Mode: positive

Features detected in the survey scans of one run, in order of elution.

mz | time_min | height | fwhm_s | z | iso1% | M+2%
391.187 | 13.77 | 2.4e1 | 5 | - | - | -
742.494 | 13.78 | 3.6e1 | 4 | - | - | -
563.399 | 13.78 | 2.7e1 | 5 | - | - | -
781.376 | 13.78 | 2.0e1 | 5 | - | - | -
142.991 | 13.78 | 2.0e1 | 3 | - | - | -
141.988 | 13.79 | 3.7e1 | 10 | - | - | -
263.237 | 13.79 | 3.4e1 | 4 | - | - | -
184.992 | 13.80 | 5.4e1 | 14 | - | - | -
517.379 | 13.80 | 1.7e1 | 5 | - | - | -
115.965 | 13.82 | 2.9e1 | 4 | - | - | -
113.970 | 13.82 | 1.6e1 | 4 | - | - | -
143.966 | 13.83 | 4.2e1 | 2 | - | - | -
491.177 | 13.83 | 2.4e1 | 5 | - | - | -
457.237 | 13.83 | 2.2e1 | 13 | - | - | -
245.883 | 13.83 | 1.7e1 | 5 | - | - | -
280.272 | 13.83 | 3.3e1 | 4 | - | - | -
263.243 | 13.84 | 3.6e1 | 5 | - | - | -
141.003 | 13.84 | 3.6e1 | 4 | - | - | -
113.016 | 13.84 | 3.0e1 | 4 | - | - | -
385.300 | 13.84 | 2.0e1 | 5 | - | - | -
429.322 | 13.85 | 2.6e1 | 5 | - | - | -
742.499 | 13.85 | 1.7e1 | 3 | - | - | -
165.994 | 13.86 | 1.8e1 | 12 | - | - | -
702.556 | 13.88 | 1.8e1 | 4 | - | - | -
113.967 | 13.88 | 1.6e1 | 3 | - | - | -
223.994 | 13.89 | 2.2e1 | 8 | - | - | -
100.014 | 13.89 | 1.7e1 | 30 | - | - | -
115.968 | 13.90 | 3.1e1 | 6 | - | - | -
702.537 | 13.91 | 1.7e1 | 4 | - | - | -
245.888 | 13.93 | 2.1e1 | 12 | - | - | -
435.264 | 13.93 | 1.8e1 | 5 | - | - | -
184.989 | 13.94 | 6.5e1 | 13 | - | - | -
142.996 | 13.95 | 1.9e1 | 5 | - | - | -
158.970 | 13.96 | 2.4e1 | 6 | - | - | -
141.986 | 13.97 | 5.0e1 | 10 | - | - | -
184.992 | 13.98 | 6.1e1 | 4 | - | - | -
435.270 | 13.98 | 2.2e1 | 4 | - | - | -
112.520 | 13.99 | 4.1e1 | 26 | - | - | -
182.969 | 13.99 | 3.4e1 | 14 | - | - | -
508.345 | 13.99 | 2.3e1 | 4 | - | - | -
633.422 | 14.01 | 3.7e1 | 5 | - | - | -
599.419 | 14.01 | 3.4e1 | 8 | - | - | -
186.981 | 14.01 | 3.1e1 | 12 | - | - | -
311.267 | 14.03 | 2.5e1 | 5 | - | - | -
223.993 | 14.03 | 2.0e1 | 8 | - | - | -
140.999 | 14.04 | 4.8e1 | 17 | - | - | -
243.890 | 14.05 | 4.5e1 | 6 | - | - | -
338.287 | 14.06 | 2.6e1 | 5 | - | - | -
356.296 | 14.06 | 2.2e1 | 3 | - | - | -
241.891 | 14.06 | 2.1e1 | 4 | - | - | -
338.277 | 14.07 | 2.9e1 | 4 | - | - | -
417.247 | 14.09 | 4.3e1 | 7 | - | - | -
186.988 | 14.09 | 3.2e1 | 4 | - | - | -
559.142 | 14.09 | 1.9e1 | 4 | - | - | -
145.961 | 14.09 | 1.9e1 | 5 | - | - | -
101.073 | 14.10 | 2.7e1 | 21 | - | - | -
145.956 | 14.10 | 2.1e1 | 4 | - | - | -
245.231 | 14.10 | 5.3e1 | 6 | - | - | -
112.518 | 14.10 | 3.5e1 | 5 | - | - | -
264.241 | 14.10 | 2.7e1 | 6 | - | - | -
113.970 | 14.10 | 1.8e1 | 2 | - | - | -
165.992 | 14.11 | 1.7e1 | 7 | - | - | -
397.387 | 14.13 | 3.2e1 | 5 | - | - | -
374.312 | 14.14 | 5.9e1 | 2 | - | - | -
616.425 | 14.14 | 3.3e1 | 3 | - | - | -
435.263 | 14.14 | 1.9e1 | 11 | - | - | -
452.395 | 14.15 | 5.1e1 | 6 | - | - | -
109.103 | 14.15 | 2.5e1 | 5 | - | - | -
223.174 | 14.15 | 2.5e1 | 5 | - | - | -
949.528 | 14.15 | 2.1e1 | 3 | - | - | -
746.570 | 14.15 | 1.8e1 | 6 | - | - | -
610.373 | 14.16 | 5.6e1 | 4 | - | - | -
309.102 | 14.16 | 3.2e1 | 3 | - | - | -
225.047 | 14.16 | 2.4e1 | 4 | - | - | -
717.308 | 14.16 | 2.0e1 | 3 | - | - | -
332.156 | 14.16 | 5.3e1 | 4 | - | - | -
235.175 | 14.16 | 3.6e1 | 5 | - | - | -
182.967 | 14.16 | 2.9e1 | 14 | - | - | -
223.998 | 14.16 | 2.8e1 | 4 | - | - | -
271.082 | 14.16 | 2.1e1 | 2 | - | - | -
243.221 | 14.17 | 3.4e1 | 4 | - | - | -
195.142 | 14.17 | 2.5e1 | 3 | - | - | -
435.084 | 14.17 | 2.2e1 | 5 | - | - | -
123.119 | 14.17 | 2.1e1 | 5 | - | - | -
223.992 | 14.17 | 2.0e1 | 4 | - | - | -
658.524 | 14.17 | 1.9e1 | 7 | - | - | -
263.238 | 14.19 | 2.1e1 | 3 | - | - | -
1045.628 | 14.20 | 6.5e1 | 2 | 1 | 58 | -
869.318 | 14.20 | 2.9e1 | 8 | - | - | -
253.189 | 14.21 | 1.7e1 | 4 | - | - | -
831.297 | 14.21 | 3.2e1 | 6 | - | - | -
708.405 | 14.21 | 2.1e1 | 3 | - | - | -
385.701 | 14.22 | 6.3e1 | 5 | - | - | -
812.554 | 14.22 | 3.5e1 | 5 | - | - | -
425.299 | 14.22 | 3.3e1 | 4 | - | - | -
730.509 | 14.23 | 6.6e1 | 8 | - | - | -
749.438 | 14.23 | 6.5e1 | 8 | - | - | -
1094.668 | 14.23 | 6.1e1 | 4 | 2 | 93 | -
385.694 | 14.23 | 6.1e1 | 4 | - | - | -
811.537 | 14.23 | 5.4e1 | 5 | - | - | -
487.349 | 14.23 | 4.1e1 | 5 | - | - | -
726.409 | 14.23 | 3.0e1 | 6 | 2 | 54 | -
766.399 | 14.23 | 2.9e1 | 5 | - | - | -
1444.926 | 14.23 | 2.5e1 | 4 | - | - | -
668.418 | 14.23 | 2.1e1 | 4 | - | - | -
407.284 | 14.23 | 2.0e1 | 5 | - | - | -
754.519 | 14.23 | 1.9e1 | 3 | - | - | -
815.404 | 14.24 | 5.9e1 | 7 | - | - | -
738.431 | 14.24 | 4.5e1 | 8 | 2 | 70 | -
1096.654 | 14.24 | 4.3e1 | 4 | - | - | -
489.366 | 14.24 | 3.5e1 | 7 | - | - | -
383.197 | 14.24 | 3.4e1 | 4 | - | - | -
750.430 | 14.24 | 3.1e1 | 6 | - | - | -
505.352 | 14.24 | 2.9e1 | 6 | - | - | -
770.393 | 14.24 | 2.7e1 | 6 | - | - | -
760.401 | 14.24 | 1.8e1 | 5 | - | - | -
649.411 | 14.25 | 3.7e1 | 5 | - | - | -
627.363 | 14.25 | 3.2e1 | 5 | - | - | -
513.414 | 14.25 | 2.7e1 | 3 | - | - | -
100.014 | 14.25 | 2.1e1 | 8 | - | - | -
806.395 | 14.26 | 5.2e1 | 7 | - | - | -
667.402 | 14.26 | 4.9e1 | 6 | - | - | -
765.394 | 14.26 | 3.6e1 | 8 | - | - | -
817.388 | 14.26 | 2.2e1 | 4 | - | - | -
833.324 | 14.26 | 2.1e1 | 5 | - | - | -
507.189 | 14.27 | 1.7e1 | 4 | - | - | -
352.326 | 14.27 | 6.7e1 | 6 | - | - | -
145.959 | 14.27 | 2.0e1 | 6 | - | - | -
397.386 | 14.27 | 1.7e1 | 5 | - | - | -
814.407 | 14.28 | 5.3e1 | 3 | - | - | -
245.230 | 14.28 | 4.3e1 | 5 | - | - | -
338.285 | 14.29 | 3.7e1 | 6 | - | - | -
650.419 | 14.29 | 2.8e1 | 8 | - | - | -
816.409 | 14.29 | 2.7e1 | 7 | - | - | -
513.395 | 14.29 | 2.7e1 | 4 | - | - | -
181.128 | 14.29 | 1.8e1 | 4 | - | - | -
562.837 | 14.29 | 1.7e1 | 4 | - | - | -
561.343 | 14.30 | 5.8e1 | 2 | - | - | -
353.280 | 14.30 | 5.1e1 | 3 | - | - | -
561.836 | 14.30 | 2.8e1 | 3 | - | - | -
343.231 | 14.30 | 1.9e1 | 5 | - | - | -
317.216 | 14.31 | 3.8e1 | 6 | - | - | -
365.253 | 14.31 | 2.6e1 | 6 | - | - | -
566.415 | 14.31 | 2.5e1 | 2 | - | - | -
613.227 | 14.31 | 2.3e1 | 4 | - | - | -
598.402 | 14.32 | 4.0e1 | 4 | - | - | -
565.401 | 14.32 | 3.7e1 | 3 | - | - | -
417.247 | 14.32 | 3.2e1 | 10 | - | - | -
365.259 | 14.32 | 2.7e1 | 3 | - | - | -
356.298 | 14.32 | 2.6e1 | 6 | - | - | -
636.436 | 14.32 | 1.6e1 | 4 | - | - | -
673.428 | 14.32 | 6.0e1 | 4 | - | - | -
315.202 | 14.32 | 2.1e1 | 3 | - | - | -
143.966 | 14.33 | 6.3e1 | 17 | - | - | -
142.994 | 14.34 | 2.2e1 | 9 | - | - | -
223.992 | 14.35 | 2.2e1 | 4 | - | - | -
165.995 | 14.36 | 2.1e1 | 11 | - | - | -
110.021 | 14.37 | 1.9e1 | 17 | - | - | -
453.789 | 14.37 | 1.7e1 | 6 | - | - | -
284.919 | 14.37 | 1.7e1 | 6 | - | - | -
182.966 | 14.38 | 2.7e1 | 4 | - | - | -
101.075 | 14.38 | 2.6e1 | 4 | - | - | -
142.997 | 14.38 | 2.4e1 | 6 | - | - | -
143.964 | 14.38 | 5.9e1 | 17 | - | - | -
613.230 | 14.40 | 3.0e1 | 5 | - | - | -
399.315 | 14.40 | 1.9e1 | 7 | - | - | -
338.351 | 14.41 | 2.1e1 | 5 | - | - | -
449.262 | 14.41 | 2.0e1 | 3 | - | - | -
578.205 | 14.42 | 2.0e1 | 4 | - | - | -
141.986 | 14.43 | 4.6e1 | 17 | - | - | -
616.414 | 14.44 | 3.8e1 | 4 | - | - | -
633.429 | 14.44 | 2.4e1 | 5 | - | - | -
243.893 | 14.46 | 4.3e1 | 3 | - | - | -
685.142 | 14.46 | 2.4e1 | 3 | - | - | -
578.195 | 14.46 | 2.0e1 | 4 | - | - | -
594.603 | 14.46 | 1.7e1 | 3 | - | - | -
378.357 | 14.46 | 1.7e1 | 4 | - | - | -
599.418 | 14.47 | 1.9e1 | 5 | - | - | -
367.197 | 14.48 | 3.5e1 | 6 | - | - | -
352.324 | 14.49 | 4.7e1 | 4 | - | - | -
966.545 | 14.49 | 3.0e1 | 3 | - | - | -
369.184 | 14.49 | 1.7e1 | 5 | - | - | -
223.996 | 14.49 | 2.0e1 | 7 | - | - | -
449.268 | 14.50 | 3.6e1 | 2 | - | - | -
186.986 | 14.51 | 3.1e1 | 5 | - | - | -
613.230 | 14.51 | 2.5e1 | 6 | - | - | -
243.888 | 14.52 | 3.7e1 | 3 | - | - | -
338.343 | 14.52 | 2.2e1 | 4 | - | - | -
492.465 | 14.52 | 1.9e1 | 6 | - | - | -
511.731 | 14.52 | 1.8e1 | 6 | - | - | -
640.135 | 14.54 | 1.7e1 | 4 | - | - | -
1021.470 | 14.54 | 5.1e1 | 11 | - | - | -
615.399 | 14.54 | 2.1e1 | 5 | - | - | -
271.098 | 14.55 | 7.5e1 | 11 | - | - | -
312.269 | 14.55 | 5.5e1 | 15 | - | - | -
270.603 | 14.55 | 4.2e1 | 9 | - | - | -
641.119 | 14.56 | 2.1e1 | 8 | 1 | 48 | -
576.341 | 14.56 | 1.7e1 | 2 | - | - | -
537.197 | 14.57 | 3.2e1 | 8 | - | - | -
1022.471 | 14.57 | 2.6e1 | 7 | - | - | -
